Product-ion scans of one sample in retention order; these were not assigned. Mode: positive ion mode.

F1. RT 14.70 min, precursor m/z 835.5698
95.076 <5%>
135.114 <5%>
147.119 <5%>
149.134 <5%>
159.117 <6%>
175.138 <5%>
177.159 <5%>
184.073 <54%>
185.130 <9%>
243.211 <4%>
261.222 <16%>
262.227 <6%>
333.244 <6%>
335.199 <5%>
335.258 <100%>
336.265 <22%>
337.262 <5%>
377.131 <5%>
595.476 <7%>
596.467 <4%>
613.476 <8%>
614.488 <7%>

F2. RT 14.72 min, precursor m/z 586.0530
86.041 <4%>
124.085 <5%>
145.105 <5%>
208.980 <6%>
245.935 <6%>
254.925 <6%>
285.964 <4%>
309.915 <5%>
349.968 <6%>
391.978 <7%>
393.970 <13%>
413.989 <7%>
444.360 <5%>
455.992 <7%>
475.999 <22%>
494.002 <9%>
557.915 <5%>
558.016 <100%>
559.005 <19%>
583.468 <4%>
584.461 <4%>
586.049 <21%>

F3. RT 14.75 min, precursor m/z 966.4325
145.051 <4%>
163.148 <4%>
328.206 <4%>
349.207 <4%>
460.836 <4%>
519.291 <6%>
520.297 <4%>
797.405 <4%>
797.517 <100%>
798.516 <57%>
799.529 <11%>

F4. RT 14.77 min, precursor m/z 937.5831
253.031 <1%>
313.142 <1%>
335.260 <2%>
366.114 <1%>
405.140 <1%>
416.985 <1%>
519.299 <2%>
573.476 <1%>
659.362 <9%>
660.365 <4%>
661.354 <1%>
681.340 <3%>
682.362 <1%>
769.453 <1%>
775.542 <1%>
797.402 <1%>
797.521 <8%>
798.519 <5%>
799.522 <2%>
934.135 <1%>
935.193 <2%>
937.583 <100%>

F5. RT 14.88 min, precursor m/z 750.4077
161.135 <5%>
173.129 <6%>
184.071 <7%>
187.145 <5%>
213.164 <4%>
239.238 <5%>
261.221 <10%>
303.236 <7%>
313.273 <25%>
335.258 <23%>
362.274 <4%>
573.519 <4%>
591.495 <4%>
617.487 <4%>
621.493 <5%>
625.450 <6%>
627.453 <7%>
693.353 <7%>
709.378 <100%>
710.381 <44%>
711.377 <59%>
712.374 <11%>

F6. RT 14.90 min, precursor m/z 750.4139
133.105 <6%>
257.254 <3%>
261.225 <3%>
313.271 <7%>
317.245 <3%>
335.254 <8%>
443.261 <3%>
573.486 <3%>
617.446 <3%>
618.436 <3%>
619.466 <3%>
643.443 <2%>
653.310 <3%>
693.354 <4%>
695.339 <4%>
709.285 <6%>
709.379 <100%>
710.384 <44%>
711.380 <49%>
712.380 <14%>
713.377 <3%>
748.487 <4%>

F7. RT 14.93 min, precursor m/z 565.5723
128.065 <4%>
158.106 <4%>
171.113 <3%>
181.081 <4%>
207.108 <5%>
248.238 <3%>
251.135 <4%>
281.296 <10%>
282.279 <97%>
283.284 <28%>
284.278 <4%>
293.138 <4%>
299.307 <14%>
300.317 <4%>
308.299 <4%>
309.329 <13%>
310.310 <100%>
311.263 <4%>
311.311 <23%>
312.313 <4%>
327.334 <25%>
361.327 <4%>

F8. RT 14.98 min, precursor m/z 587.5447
96.089 <5%>
123.080 <13%>
125.094 <5%>
145.103 <5%>
163.152 <6%>
177.128 <8%>
285.813 <5%>
311.256 <6%>
319.190 <7%>
331.963 <8%>
351.965 <5%>
393.972 <17%>
451.337 <5%>
455.985 <22%>
475.997 <10%>
493.994 <5%>
529.399 <8%>
542.001 <5%>
558.019 <71%>
558.973 <6%>
559.025 <14%>
587.548 <100%>

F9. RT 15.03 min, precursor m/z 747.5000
87.038 <4%>
123.116 <5%>
127.041 <6%>
148.996 <9%>
177.130 <4%>
184.072 <15%>
190.901 <4%>
195.104 <5%>
469.282 <13%>
493.284 <6%>
519.313 <6%>
617.437 <6%>
617.491 <5%>
618.446 <5%>
633.444 <7%>
709.302 <11%>
709.380 <100%>
710.308 <5%>
710.374 <26%>
711.378 <4%>
745.459 <7%>
747.499 <67%>

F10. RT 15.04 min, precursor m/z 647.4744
110.103 <19%>
147.121 <42%>
189.160 <39%>
195.096 <22%>
233.080 <20%>
237.088 <24%>
291.113 <45%>
301.059 <21%>
313.271 <26%>
335.217 <27%>
347.174 <81%>
348.181 <30%>
361.066 <20%>
365.134 <20%>
385.234 <40%>
392.246 <19%>
441.292 <100%>
442.309 <36%>
573.436 <19%>
587.536 <23%>
591.397 <23%>
645.536 <29%>

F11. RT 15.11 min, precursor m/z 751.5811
147.117 <4%>
189.165 <4%>
195.140 <4%>
215.179 <3%>
229.193 <3%>
243.207 <5%>
247.168 <3%>
261.186 <3%>
321.256 <3%>
339.271 <3%>
357.226 <4%>
357.279 <54%>
358.281 <16%>
359.292 <4%>
625.449 <5%>
655.348 <3%>
693.342 <4%>
709.382 <100%>
710.387 <41%>
711.381 <55%>
712.378 <19%>
713.386 <4%>

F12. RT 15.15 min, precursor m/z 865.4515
86.098 <5%>
123.079 <4%>
190.902 <6%>
194.963 <4%>
195.102 <4%>
269.149 <4%>
305.974 <4%>
323.261 <4%>
697.533 <100%>
698.543 <34%>
699.538 <15%>
700.545 <4%>
752.406 <4%>
801.407 <4%>

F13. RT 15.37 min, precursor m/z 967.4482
95.043 <8%>
223.115 <5%>
294.128 <5%>
386.040 <5%>
458.062 <5%>
519.299 <8%>
520.298 <6%>
521.241 <7%>
648.414 <5%>
745.474 <5%>
799.422 <5%>
799.530 <100%>
800.532 <59%>
801.542 <20%>

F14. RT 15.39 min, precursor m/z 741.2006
149.048 <8%>
167.056 <34%>
221.086 <9%>
225.042 <23%>
239.096 <30%>
262.251 <27%>
281.051 <16%>
285.005 <11%>
299.061 <100%>
300.061 <16%>
301.059 <14%>
304.261 <9%>
306.275 <9%>
341.015 <16%>
344.978 <14%>
345.979 <9%>
355.068 <16%>
359.027 <47%>
361.027 <9%>
415.037 <17%>
416.037 <13%>
629.467 <11%>

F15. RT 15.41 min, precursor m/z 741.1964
149.045 <18%>
167.056 <34%>
221.086 <7%>
225.043 <24%>
239.096 <38%>
262.256 <6%>
281.053 <24%>
282.055 <6%>
285.009 <12%>
299.062 <100%>
300.062 <28%>
301.060 <14%>
341.017 <13%>
344.978 <18%>
355.071 <15%>
356.073 <7%>
359.028 <53%>
360.028 <17%>
361.026 <9%>
415.037 <20%>
416.037 <6%>
429.090 <11%>

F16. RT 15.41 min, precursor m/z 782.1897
184.074 <100%>
185.076 <5%>
223.064 <4%>
224.063 <2%>
225.049 <2%>
285.013 <3%>
287.008 <3%>
299.062 <5%>
300.061 <4%>
301.059 <6%>
355.070 <7%>
356.070 <8%>
357.068 <11%>
358.068 <4%>
359.030 <2%>
359.065 <2%>
360.030 <4%>
361.028 <4%>
372.101 <2%>
373.100 <4%>
431.091 <3%>
782.185 <44%>

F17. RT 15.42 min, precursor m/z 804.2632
149.045 <8%>
184.074 <100%>
191.017 <7%>
208.137 <8%>
225.042 <13%>
239.100 <8%>
240.094 <13%>
281.047 <7%>
285.011 <7%>
286.014 <8%>
299.070 <11%>
301.056 <12%>
355.072 <9%>
359.031 <17%>
360.031 <10%>
415.047 <9%>
429.089 <9%>
430.069 <7%>
621.480 <14%>
745.482 <8%>
800.536 <17%>
801.534 <15%>

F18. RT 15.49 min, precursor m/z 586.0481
169.082 <9%>
173.132 <5%>
177.130 <7%>
185.134 <6%>
196.129 <6%>
231.214 <6%>
259.202 <9%>
261.226 <5%>
274.930 <7%>
287.938 <6%>
313.272 <10%>
329.959 <6%>
331.948 <7%>
393.968 <9%>
413.974 <8%>
455.989 <9%>
475.997 <13%>
493.998 <9%>
496.005 <7%>
558.017 <100%>
559.021 <17%>
586.050 <28%>

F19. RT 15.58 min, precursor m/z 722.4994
148.997 <8%>
151.109 <8%>
275.201 <9%>
439.194 <27%>
468.349 <7%>
495.269 <100%>
496.264 <30%>
497.264 <8%>
507.405 <14%>
508.400 <10%>
551.331 <80%>
552.332 <24%>
591.426 <8%>
595.463 <14%>
596.466 <10%>
607.390 <55%>
608.396 <28%>
609.390 <8%>
611.463 <7%>
663.458 <35%>
664.461 <14%>
685.436 <24%>

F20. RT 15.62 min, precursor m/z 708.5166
134.982 <25%>
184.075 <18%>
239.236 <9%>
263.232 <7%>
439.201 <28%>
495.263 <100%>
496.272 <28%>
551.327 <74%>
552.333 <20%>
553.333 <9%>
571.482 <8%>
573.485 <14%>
593.457 <17%>
595.479 <12%>
596.470 <13%>
597.488 <15%>
599.498 <11%>
607.327 <7%>
607.392 <57%>
608.392 <44%>
663.451 <33%>
664.443 <18%>

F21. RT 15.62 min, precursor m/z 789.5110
124.088 <19%>
127.045 <8%>
148.001 <9%>
184.042 <5%>
184.074 <42%>
185.077 <6%>
231.175 <4%>
256.160 <5%>
335.228 <5%>
336.230 <6%>
488.288 <12%>
489.280 <13%>
511.286 <14%>
512.283 <5%>
519.278 <6%>
519.328 <6%>
533.271 <19%>
534.271 <7%>
613.472 <5%>
655.501 <6%>
787.539 <19%>
789.513 <100%>

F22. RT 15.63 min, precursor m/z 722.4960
383.143 <3%>
439.203 <19%>
440.204 <5%>
495.265 <97%>
496.269 <30%>
497.273 <4%>
551.243 <3%>
551.329 <100%>
552.264 <2%>
552.332 <36%>
553.337 <7%>
607.388 <60%>
608.396 <35%>
609.394 <7%>
663.454 <30%>
664.454 <19%>
665.461 <3%>
685.434 <29%>

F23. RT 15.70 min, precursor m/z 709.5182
109.103 <7%>
134.981 <30%>
149.133 <5%>
175.145 <6%>
184.073 <9%>
263.242 <7%>
439.204 <20%>
440.196 <7%>
495.198 <5%>
495.268 <97%>
496.268 <37%>
551.328 <100%>
552.335 <33%>
553.331 <8%>
594.446 <5%>
595.471 <17%>
597.481 <7%>
599.515 <11%>
607.390 <72%>
608.392 <33%>
663.451 <58%>
664.468 <18%>

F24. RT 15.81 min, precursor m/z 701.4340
109.058 <5%>
111.069 <8%>
134.982 <5%>
151.080 <6%>
169.025 <5%>
181.156 <6%>
183.040 <8%>
208.110 <5%>
231.174 <6%>
237.150 <8%>
261.225 <6%>
311.152 <6%>
367.130 <8%>
525.310 <6%>
571.473 <15%>
572.479 <8%>
573.481 <23%>
574.487 <13%>
589.490 <5%>
698.471 <6%>
699.502 <7%>
701.431 <100%>

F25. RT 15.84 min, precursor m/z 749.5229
137.061 <6%>
231.172 <3%>
250.184 <4%>
277.185 <7%>
278.180 <5%>
313.269 <8%>
337.268 <10%>
342.299 <3%>
493.281 <23%>
494.283 <12%>
497.308 <7%>
498.322 <5%>
564.562 <3%>
589.453 <6%>
590.445 <5%>
597.487 <3%>
709.383 <10%>
710.403 <3%>
711.362 <5%>
715.503 <3%>
731.462 <3%>
749.513 <100%>

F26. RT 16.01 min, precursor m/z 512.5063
109.101 <11%>
119.085 <6%>
140.041 <6%>
148.064 <6%>
204.040 <6%>
237.103 <9%>
240.274 <16%>
242.249 <48%>
243.256 <7%>
252.270 <51%>
253.271 <15%>
256.256 <7%>
270.279 <100%>
271.283 <22%>
283.254 <6%>
288.294 <12%>
319.191 <7%>
462.264 <6%>
477.480 <6%>
479.430 <7%>
494.491 <52%>
495.494 <21%>

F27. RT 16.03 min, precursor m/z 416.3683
97.067 <2%>
108.089 <2%>
115.048 <2%>
119.084 <10%>
123.109 <3%>
124.087 <3%>
135.078 <3%>
135.114 <3%>
150.068 <25%>
151.075 <100%>
152.080 <12%>
153.093 <3%>
161.102 <2%>
163.109 <2%>
164.084 <4%>
177.090 <12%>
191.105 <27%>
192.111 <5%>
197.153 <2%>
205.126 <4%>
215.026 <3%>
416.368 <25%>

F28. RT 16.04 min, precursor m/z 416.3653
119.086 <3%>
122.072 <4%>
123.080 <4%>
150.068 <17%>
151.076 <100%>
152.080 <15%>
163.074 <2%>
164.081 <3%>
177.092 <6%>
191.107 <27%>
192.111 <2%>
205.122 <4%>
416.364 <17%>

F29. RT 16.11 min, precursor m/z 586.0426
95.087 <8%>
121.102 <5%>
168.080 <5%>
173.130 <6%>
175.152 <5%>
185.145 <5%>
241.078 <7%>
263.161 <5%>
283.281 <8%>
284.219 <5%>
287.956 <5%>
288.921 <5%>
309.950 <5%>
371.960 <5%>
393.968 <8%>
411.991 <6%>
413.977 <7%>
455.989 <10%>
475.999 <21%>
496.266 <5%>
558.017 <100%>
559.023 <10%>

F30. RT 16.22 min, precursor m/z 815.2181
149.047 <10%>
167.057 <22%>
184.073 <9%>
221.076 <10%>
225.042 <22%>
239.096 <48%>
240.096 <13%>
266.999 <9%>
281.050 <12%>
285.018 <14%>
286.008 <14%>
299.062 <76%>
300.060 <20%>
301.059 <11%>
355.070 <100%>
356.070 <30%>
357.069 <26%>
359.029 <37%>
415.050 <13%>
419.004 <10%>
420.997 <9%>
750.714 <9%>

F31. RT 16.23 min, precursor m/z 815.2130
149.045 <22%>
167.056 <34%>
221.079 <14%>
225.041 <27%>
239.095 <78%>
240.094 <17%>
281.051 <18%>
285.010 <39%>
287.009 <9%>
299.062 <60%>
300.064 <19%>
301.057 <11%>
344.978 <10%>
355.069 <100%>
356.068 <27%>
357.065 <20%>
359.028 <21%>
360.031 <12%>
415.039 <13%>
418.989 <11%>
429.096 <9%>
430.093 <10%>

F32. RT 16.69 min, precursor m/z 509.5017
95.085 <6%>
123.038 <7%>
173.010 <8%>
183.071 <7%>
192.109 <6%>
193.079 <6%>
205.005 <6%>
226.214 <8%>
228.218 <6%>
253.270 <12%>
254.068 <6%>
254.248 <93%>
255.254 <12%>
271.277 <18%>
281.293 <7%>
282.280 <100%>
283.286 <8%>
299.304 <10%>
310.314 <13%>
311.310 <8%>
351.189 <8%>
422.805 <8%>

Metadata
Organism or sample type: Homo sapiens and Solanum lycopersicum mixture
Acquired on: maXis
Material: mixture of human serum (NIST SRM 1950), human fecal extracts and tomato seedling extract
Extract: 70/30 methanol/water, SPE Oasis HLB
Serum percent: 0
Dataset: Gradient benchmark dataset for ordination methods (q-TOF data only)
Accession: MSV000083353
